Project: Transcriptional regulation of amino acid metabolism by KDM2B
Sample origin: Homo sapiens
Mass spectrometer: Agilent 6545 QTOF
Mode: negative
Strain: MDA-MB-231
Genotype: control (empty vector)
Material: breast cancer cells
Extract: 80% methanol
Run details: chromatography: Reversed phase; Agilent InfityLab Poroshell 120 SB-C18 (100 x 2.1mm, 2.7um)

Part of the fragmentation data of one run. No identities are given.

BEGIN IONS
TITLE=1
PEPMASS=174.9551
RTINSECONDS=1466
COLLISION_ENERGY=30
72.9917 15
75.0074 6
100.0077 18
101.0037 35
117.0354 2
118.9648 9
131.0137 7
145.0286 18
146.0258 26
146.9594 100
END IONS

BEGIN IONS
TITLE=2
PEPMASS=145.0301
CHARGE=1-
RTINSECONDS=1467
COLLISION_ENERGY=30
66.0048 6
75.9139 6
87.0244 16
101.0036 21
145.0302 100
END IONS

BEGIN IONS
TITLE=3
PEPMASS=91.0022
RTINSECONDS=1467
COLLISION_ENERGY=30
51.0368 48
64.6497 63
71.6713 100
72.9916 62
END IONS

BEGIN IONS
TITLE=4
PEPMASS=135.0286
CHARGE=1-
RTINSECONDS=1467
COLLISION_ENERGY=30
63.0761 66
75.0074 100
109.8605 71
END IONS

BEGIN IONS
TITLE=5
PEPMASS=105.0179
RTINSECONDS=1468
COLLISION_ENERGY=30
59.0125 20
62.9987 3
72.9917 53
75.0074 14
105.0179 100
END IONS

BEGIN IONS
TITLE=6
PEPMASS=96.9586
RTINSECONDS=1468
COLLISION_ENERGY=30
78.9574 37
79.9556 3
96.9584 100
END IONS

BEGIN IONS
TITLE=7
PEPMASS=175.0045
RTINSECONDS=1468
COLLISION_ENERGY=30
72.9917 19
75.0074 9
100.0069 22
101.0037 40
117.0354 4
118.9648 11
131.0151 5
145.0288 19
146.0258 36
146.9594 100
END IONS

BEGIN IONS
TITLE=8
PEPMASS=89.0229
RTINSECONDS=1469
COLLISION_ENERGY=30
59.0125 6
60.9915 14
82.0274 6
87.0075 6
89.0233 100
END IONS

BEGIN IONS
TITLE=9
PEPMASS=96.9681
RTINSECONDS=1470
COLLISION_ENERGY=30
78.9574 100
79.9556 12
END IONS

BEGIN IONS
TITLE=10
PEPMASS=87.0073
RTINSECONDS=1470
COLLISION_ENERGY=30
84.6235 41
87.0075 100
END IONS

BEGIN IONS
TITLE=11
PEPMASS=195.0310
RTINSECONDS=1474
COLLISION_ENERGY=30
61.0087 3
75.0074 2
89.0036 8
116.9981 2
130.9907 6
158.8449 2
160.8403 100
162.8380 2
190.9990 2
193.0153 2
END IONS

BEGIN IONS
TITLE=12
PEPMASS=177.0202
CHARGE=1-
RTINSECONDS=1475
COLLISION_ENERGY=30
78.9574 12
100.0078 12
101.0036 100
131.0151 6
133.0295 18
141.8671 7
146.0258 40
158.9247 6
175.0041 17
177.0194 10
END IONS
